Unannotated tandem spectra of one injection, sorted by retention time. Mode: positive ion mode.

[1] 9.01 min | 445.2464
195.024 (12), 218.227 (9), 218.989 (29), 221.931 (11), 308.255 (10), 309.238 (29), 311.282 (11), 313.227 (22), 319.247 (17), 325.193 (12), 335.135 (10), 341.134 (11), 354.769 (13), 357.111 (12), 361.203 (20), 362.966 (11), 381.268 (11), 385.804 (39), 387.135 (28), 389.097 (11), 399.849 (15), 404.177 (11), 405.097 (18), 407.273 (17), 418.129 (10), 427.235 (53), 428.384 (15), 429.030 (100)

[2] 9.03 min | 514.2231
128.016 (5), 184.080 (6), 207.259 (6), 208.185 (5), 293.225 (5), 326.321 (6), 338.063 (4), 340.096 (4), 368.090 (6), 387.167 (10), 400.483 (5), 402.053 (6), 408.836 (11), 413.015 (6), 427.369 (8), 429.145 (14), 438.180 (11), 448.466 (11), 451.158 (9), 454.303 (6), 455.034 (5), 456.067 (15), 470.113 (19), 483.093 (6), 495.677 (9), 496.435 (53), 497.264 (100), 505.563 (10)

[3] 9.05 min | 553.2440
311.309 (11), 495.244 (100), 535.299 (27)

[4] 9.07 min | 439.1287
194.994 (33), 283.107 (6), 313.093 (80), 313.799 (4), 324.976 (7), 383.087 (39), 421.224 (6), 422.257 (4), 439.133 (100)

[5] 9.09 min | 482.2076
379.291 (5), 383.031 (5), 393.481 (8), 397.051 (10), 402.220 (6), 408.723 (8), 418.463 (4), 419.261 (5), 420.152 (4), 422.276 (6), 424.152 (7), 425.189 (5), 426.174 (13), 438.492 (6), 439.313 (5), 446.224 (5), 464.198 (43), 465.165 (100)

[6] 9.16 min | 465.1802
387.199 (63), 409.135 (25), 433.169 (100)

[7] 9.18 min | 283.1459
227.041 (100), 265.185 (22), 266.196 (6)

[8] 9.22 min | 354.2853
103.026 (100), 175.038 (87), 336.173 (11), 337.176 (58)

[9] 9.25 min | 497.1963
165.031 (12), 166.034 (4), 181.026 (5), 189.030 (6), 195.041 (95), 196.045 (46), 197.046 (46), 245.093 (14), 247.099 (5), 313.120 (4), 314.123 (5), 315.125 (9), 369.181 (5), 371.189 (20), 385.069 (5), 401.207 (5), 440.131 (28), 441.133 (100), 497.195 (63)

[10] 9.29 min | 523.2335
338.243 (5), 438.138 (4), 463.167 (21), 464.246 (9), 465.263 (100), 479.335 (5), 505.235 (45), 506.132 (6), 516.814 (6)

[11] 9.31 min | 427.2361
128.951 (11), 269.093 (100), 287.142 (20), 315.109 (5), 409.259 (7)

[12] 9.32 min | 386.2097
326.279 (7), 341.986 (7), 368.121 (22), 369.206 (100)

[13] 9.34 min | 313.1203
83.098 (28), 104.998 (6), 129.108 (6), 149.067 (5), 175.029 (20), 183.129 (12), 193.137 (30), 205.016 (37), 213.186 (4), 227.072 (6), 231.204 (6), 238.946 (8), 257.048 (100), 267.166 (4), 271.278 (6), 295.189 (24), 296.109 (4)

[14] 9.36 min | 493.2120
369.145 (26), 437.139 (100)

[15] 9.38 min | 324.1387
91.085 (10), 105.057 (89), 106.130 (12), 152.007 (18), 154.012 (12), 169.207 (8), 210.238 (13), 210.903 (11), 222.119 (25), 224.214 (18), 239.167 (12), 240.156 (8), 245.244 (8), 246.075 (19), 252.041 (21), 263.138 (10), 264.069 (25), 267.218 (10), 277.295 (10), 278.303 (9), 280.064 (34), 281.247 (9), 282.282 (12), 288.254 (19), 296.230 (33), 306.228 (100), 307.207 (21), 315.737 (13)

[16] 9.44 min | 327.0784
105.043 (84), 174.940 (8), 205.123 (21), 207.117 (9), 223.134 (50), 249.202 (8), 250.921 (100), 253.267 (13), 267.064 (8), 281.170 (6), 283.148 (4), 294.287 (5), 295.145 (4), 309.123 (21)

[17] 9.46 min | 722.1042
184.070 (9), 198.082 (15), 212.031 (29), 226.085 (6), 258.172 (9), 548.379 (6), 576.155 (4), 637.158 (6), 662.120 (100), 676.224 (35), 677.219 (5), 677.965 (5), 686.171 (7), 690.166 (8), 697.683 (5), 703.478 (14), 704.412 (30), 705.546 (20), 712.542 (6)

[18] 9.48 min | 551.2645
222.059 (5), 370.234 (6), 377.077 (8), 396.123 (5), 405.166 (11), 406.007 (6), 423.092 (8), 432.104 (6), 436.994 (8), 443.905 (8), 446.194 (5), 454.491 (7), 459.189 (7), 466.244 (11), 467.191 (8), 478.052 (6), 490.095 (8), 491.124 (16), 491.814 (6), 493.205 (100), 507.122 (10), 508.104 (6), 515.188 (8), 521.697 (12), 532.610 (5), 533.273 (39), 534.281 (44), 542.574 (6)

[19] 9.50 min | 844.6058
309.349 (4), 586.380 (6), 659.577 (100), 664.362 (7), 742.249 (7), 746.723 (7), 757.316 (10), 758.832 (9), 784.114 (7), 808.467 (11), 809.230 (4), 826.552 (27)

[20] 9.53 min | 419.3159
85.066 (7), 127.073 (48), 149.017 (9), 275.121 (100), 293.102 (48), 301.167 (5), 359.125 (5), 359.975 (11), 375.044 (9), 401.342 (22), 402.159 (7)

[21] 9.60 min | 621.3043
157.178 (4), 269.201 (12), 283.046 (7), 285.084 (5), 335.172 (12), 361.283 (100), 366.061 (7), 379.300 (4), 427.158 (4), 467.463 (7), 475.277 (5), 500.138 (5), 501.196 (12), 529.426 (7), 533.591 (4), 558.517 (7), 561.972 (8), 563.255 (11), 577.017 (6), 585.117 (6), 589.327 (8), 603.407 (65), 604.485 (39), 605.286 (5), 612.377 (6)

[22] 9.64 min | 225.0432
105.051 (20), 123.086 (6), 137.098 (12), 151.134 (6), 165.045 (5), 168.167 (8), 179.156 (18), 207.143 (100), 208.267 (15), 209.072 (88)

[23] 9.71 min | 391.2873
113.058 (27), 148.908 (83), 166.962 (17), 261.079 (24), 279.069 (100), 347.153 (7), 373.180 (4), 373.998 (5)

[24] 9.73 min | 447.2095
155.010 (1), 165.031 (3), 241.062 (1), 297.124 (3), 353.187 (28), 391.143 (16), 447.205 (100)

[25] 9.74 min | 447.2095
289.277 (5), 311.243 (12), 353.199 (75), 391.159 (100)

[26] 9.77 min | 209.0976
103.054 (10), 105.034 (17), 131.049 (98), 181.101 (5), 191.085 (8), 209.096 (100)

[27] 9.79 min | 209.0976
95.120 (5), 107.126 (5), 130.990 (32), 137.174 (5), 149.157 (18), 151.180 (15), 153.094 (21), 163.077 (7), 173.121 (4), 181.111 (13), 191.141 (100), 192.964 (10)

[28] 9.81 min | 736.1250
226.120 (7), 676.158 (100), 690.182 (14), 692.131 (50), 718.401 (8)

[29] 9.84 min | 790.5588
183.936 (5), 436.531 (5), 605.627 (100), 616.101 (5), 692.649 (5), 747.645 (4), 772.635 (5), 773.712 (5)

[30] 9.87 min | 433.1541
98.984 (96), 117.010 (14), 147.020 (6), 208.953 (21), 210.950 (28), 320.919 (4), 321.029 (11), 377.091 (36), 433.154 (100)

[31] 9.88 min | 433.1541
208.981 (8), 210.951 (10), 318.957 (13), 320.903 (100), 322.877 (74), 377.089 (25)

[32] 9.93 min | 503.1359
149.043 (1), 176.183 (1), 191.075 (1), 217.098 (8), 225.776 (1), 353.188 (3), 357.147 (21), 447.169 (8), 503.135 (100)

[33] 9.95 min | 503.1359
217.087 (9), 281.052 (8), 353.365 (6), 357.110 (100), 362.269 (14), 417.968 (8), 421.187 (5), 443.064 (17), 447.111 (75), 459.131 (7), 474.111 (5), 485.193 (58), 486.359 (15), 493.943 (7), 494.757 (6), 495.426 (4)

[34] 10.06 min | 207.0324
129.077 (100), 147.100 (7), 166.162 (6), 179.032 (5), 189.233 (42), 193.005 (9)

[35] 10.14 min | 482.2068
169.007 (4), 397.100 (13), 422.011 (4), 423.163 (5), 425.985 (5), 435.471 (4), 439.484 (6), 464.274 (21), 465.226 (100), 473.672 (10)

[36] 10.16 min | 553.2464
311.237 (26), 495.193 (27), 535.288 (100)

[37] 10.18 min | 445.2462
223.240 (8), 290.836 (9), 308.160 (15), 325.222 (47), 326.328 (9), 333.182 (17), 340.285 (9), 341.186 (19), 347.018 (8), 353.328 (12), 360.154 (12), 365.055 (14), 371.144 (20), 373.030 (7), 382.241 (7), 385.178 (8), 386.022 (13), 387.271 (20), 388.374 (16), 389.121 (28), 399.305 (9), 401.245 (12), 403.336 (10), 413.339 (11), 427.272 (61), 428.317 (14), 429.166 (100), 436.912 (21)

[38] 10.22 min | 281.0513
61.088 (6), 97.093 (15), 104.907 (7), 131.065 (8), 133.053 (10), 139.105 (11), 167.853 (18), 168.968 (13), 171.099 (11), 175.034 (29), 178.209 (8), 183.098 (21), 195.196 (16), 201.192 (20), 211.099 (16), 221.190 (14), 222.040 (13), 223.104 (8), 224.172 (38), 225.183 (20), 234.114 (6), 235.222 (46), 238.928 (8), 250.228 (7), 262.236 (45), 263.263 (100), 265.130 (17)

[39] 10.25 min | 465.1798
387.187 (65), 409.105 (26), 433.116 (100)

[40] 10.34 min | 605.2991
135.035 (9), 154.950 (6), 260.237 (5), 265.274 (41), 267.289 (25), 269.170 (57), 270.191 (44), 271.221 (36), 287.207 (40), 288.276 (32), 289.269 (30), 316.991 (30), 318.114 (17), 319.142 (17), 321.326 (12), 323.256 (5), 335.296 (12), 336.173 (6), 337.198 (8), 345.227 (7), 361.269 (55), 362.381 (37), 363.265 (97), 441.341 (5), 443.321 (17), 451.319 (9), 531.703 (10), 587.255 (100)

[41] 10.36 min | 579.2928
317.036 (13), 335.037 (11), 337.263 (34), 561.325 (100)

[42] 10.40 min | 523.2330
195.041 (4), 318.152 (6), 337.215 (13), 339.258 (24), 352.337 (4), 393.654 (4), 395.487 (4), 426.228 (11), 450.471 (5), 452.953 (5), 463.172 (12), 464.261 (12), 465.277 (29), 466.199 (69), 467.169 (9), 468.125 (6), 480.342 (5), 481.317 (15), 482.240 (8), 488.224 (7), 506.264 (100), 507.314 (19), 515.805 (15)

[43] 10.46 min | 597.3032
297.174 (13), 337.402 (37), 355.385 (38), 379.148 (14), 405.259 (13), 423.331 (12), 451.323 (23), 464.525 (12), 466.227 (19), 490.966 (34), 492.973 (14), 495.372 (14), 512.193 (37), 532.207 (24), 534.288 (12), 535.032 (19), 536.767 (16), 538.120 (21), 539.291 (15), 541.203 (54), 543.070 (18), 553.293 (27), 555.410 (14), 560.977 (29), 565.789 (20), 579.236 (100), 580.190 (34), 588.404 (20)

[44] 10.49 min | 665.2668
286.990 (68), 485.203 (100), 665.264 (20)

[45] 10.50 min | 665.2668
286.925 (13), 485.199 (100), 543.171 (5), 647.396 (8), 648.476 (6)

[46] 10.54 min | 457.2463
195.929 (8), 211.144 (10), 233.070 (16), 256.187 (11), 303.315 (13), 317.079 (11), 337.239 (10), 338.401 (9), 339.325 (14), 351.176 (7), 357.241 (16), 359.407 (18), 369.303 (18), 380.101 (7), 381.233 (7), 383.447 (7), 387.235 (9), 395.899 (10), 397.219 (48), 399.266 (100), 401.162 (30), 408.413 (10), 414.098 (9), 421.247 (12), 425.242 (9), 438.858 (26), 439.489 (67), 440.320 (21)

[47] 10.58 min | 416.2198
263.260 (4), 297.152 (9), 318.044 (4), 331.195 (6), 355.906 (5), 357.205 (11), 360.296 (5), 374.224 (5), 380.247 (5), 397.489 (5), 398.232 (26), 399.323 (100)

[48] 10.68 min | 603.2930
189.114 (4), 269.208 (64), 287.203 (57), 317.048 (23), 335.041 (12), 343.267 (5), 361.257 (100), 441.274 (12), 449.376 (4), 585.290 (51)

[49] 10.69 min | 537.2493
147.080 (9), 149.045 (12), 181.025 (7), 281.051 (7), 282.051 (7), 299.061 (11), 300.061 (14), 345.976 (5), 369.182 (100), 416.037 (10), 447.169 (14), 479.195 (5), 519.255 (5)

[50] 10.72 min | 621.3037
257.263 (4), 269.248 (11), 283.059 (4), 287.201 (5), 361.308 (27), 379.345 (9), 439.138 (4), 440.429 (6), 441.265 (7), 467.358 (15), 474.167 (5), 535.978 (6), 546.464 (4), 585.038 (6), 603.331 (100), 604.429 (21), 612.227 (5)

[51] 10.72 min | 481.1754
117.010 (10), 149.036 (8), 151.015 (8), 163.051 (4), 179.047 (9), 180.049 (5), 181.026 (85), 182.029 (5), 183.030 (5), 189.031 (61), 193.062 (5), 195.042 (5), 245.093 (94), 246.096 (4), 369.049 (19), 369.182 (6), 371.188 (21), 424.135 (6), 425.112 (100), 449.175 (10)

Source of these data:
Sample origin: Homo sapiens
Acquired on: LTQ Orbitrap Velos
Sample: material: cultured lung cells, lipid extract; extract: MPLEx chloroform/methanol, organic phase (lipids); method: lipidomics LC-MS/MS, positive mode, C18 column, LTQ Orbitrap Velos; time: 36 h; strain: Calu-3; treatment: mock infection
Title: Human Calu-3 cell lipidome response to H1N1
MassIVE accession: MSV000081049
